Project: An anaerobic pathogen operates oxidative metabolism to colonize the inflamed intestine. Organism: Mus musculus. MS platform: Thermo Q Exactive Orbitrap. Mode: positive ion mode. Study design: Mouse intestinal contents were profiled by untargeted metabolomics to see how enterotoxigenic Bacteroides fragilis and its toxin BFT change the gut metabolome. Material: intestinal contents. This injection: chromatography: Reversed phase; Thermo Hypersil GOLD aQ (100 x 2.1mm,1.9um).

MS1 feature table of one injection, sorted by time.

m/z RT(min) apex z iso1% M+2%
533.326 11.90 1.8e6 1 25 4
516.299 11.90 1.1e6 1 33 5
507.274 11.91 7.9e5 1 24 4
118.086 11.92 2.3e6 - - -
529.294 11.98 4.3e6 1 28 4
512.268 11.98 1.1e6 1 29 6
83.061 11.99 1.2e6 - - -
118.086 12.01 2.3e6 - - -
466.784 12.04 1.1e6 1 17 -
118.086 12.04 2.1e6 - - -
467.286 12.06 1.1e6 1 18 3
74.096 12.07 1.2e6 - - -
533.326 12.07 5.3e6 1 29 4
480.278 12.07 2.9e6 1 28 4
516.299 12.07 2.1e6 1 28 4
74.096 12.08 1.2e6 - - -
596.317 12.09 1.1e6 - - -
596.518 12.09 8.3e5 - - -
745.145 12.09 8.3e5 2 58 -
587.287 12.11 3.8e6 1 38 6
118.086 12.15 2.4e6 - - -
1033.596 12.15 1.2e6 1 38 10
83.061 12.16 1.7e6 - - -
74.096 12.16 1.1e6 - - -
589.302 12.17 6.8e6 1 34 7
1031.590 12.17 5.4e6 1 58 -
462.267 12.17 8.7e5 - - -
538.281 12.18 2.7e6 1 31 5
118.086 12.18 2.7e6 - - -
410.254 12.18 8.8e5 1 25 -
118.086 12.20 2.4e6 - - -
74.096 12.24 1.7e6 - - -
118.086 12.26 2.2e6 - - -
83.061 12.26 1.2e6 - - -
118.086 12.28 2.2e6 - - -
118.086 12.30 2.1e6 - - -
492.234 12.34 9.0e5 1 24 5
118.086 12.36 2.3e6 - - -
532.294 12.36 2.2e6 1 29 6
549.321 12.36 1.1e6 1 28 5
363.195 12.37 7.4e5 1 18 5
200.165 12.38 8.3e5 1 12 -
83.061 12.40 1.3e6 - - -
118.086 12.41 2.2e6 - - -
83.061 12.45 1.3e6 - - -
74.096 12.45 1.2e6 - - -
118.086 12.46 2.2e6 - - -
531.310 12.49 2.3e6 1 29 4
83.061 12.50 1.3e6 - - -
643.864 12.50 2.9e6 2 63 -
118.086 12.51 2.2e6 - - -
489.307 12.54 2.4e6 1 27 4
74.096 12.57 1.2e6 - - -
118.086 12.59 2.3e6 - - -
83.061 12.60 1.2e6 - - -
74.096 12.60 1.3e6 - - -
84.081 12.61 8.8e6 1 0 -
547.305 12.64 1.6e6 1 26 4
392.218 12.64 8.6e5 1 22 4
83.061 12.64 1.3e6 - - -
118.086 12.66 2.3e6 - - -
74.096 12.66 2.0e6 - - -
531.310 12.66 1.2e6 1 27 4
344.280 12.70 1.7e6 1 20 2
230.175 12.72 1.2e6 1 14 -
275.233 12.72 7.7e5 1 17 -
118.086 12.72 2.3e6 - - -
426.194 12.79 1.2e6 1 22 6
74.096 12.80 1.5e6 - - -
83.061 12.81 1.6e6 - - -
118.086 12.82 2.7e6 - - -
293.042 12.83 4.9e6 1 17 -
563.095 12.83 3.1e6 1 35 -
74.096 12.84 1.5e6 - - -
344.280 12.85 2.2e6 1 21 -
452.312 12.86 6.3e6 1 25 3
597.288 12.87 7.8e6 1 30 9
118.086 12.89 2.5e6 - - -
118.086 12.93 2.4e6 - - -
301.071 12.95 1.5e6 1 17 -
216.196 12.96 2.0e6 1 14 -
261.254 12.96 7.8e5 1 14 -
74.096 12.97 3.8e6 - - -
74.096 12.98 3.8e6 1 5 -
1027.807 13.00 9.4e5 1 18 -
959.521 13.00 1.9e6 1 54 18
118.086 13.01 2.5e6 - - -
74.096 13.02 3.0e6 - - -
546.310 13.03 1.0e6 1 34 6
563.336 13.03 9.8e5 1 32 5
84.081 13.04 8.7e6 - - -
301.071 13.07 1.4e6 1 18 -
514.284 13.07 7.8e5 1 27 6
531.310 13.08 6.6e6 1 29 5
494.257 13.10 1.1e6 1 25 4
774.403 13.10 1.8e6 3 109 -
90.526 13.11 7.5e5 - - -
118.086 13.11 2.5e6 - - -
83.061 13.11 1.6e6 - - -
74.096 13.11 1.6e6 - - -
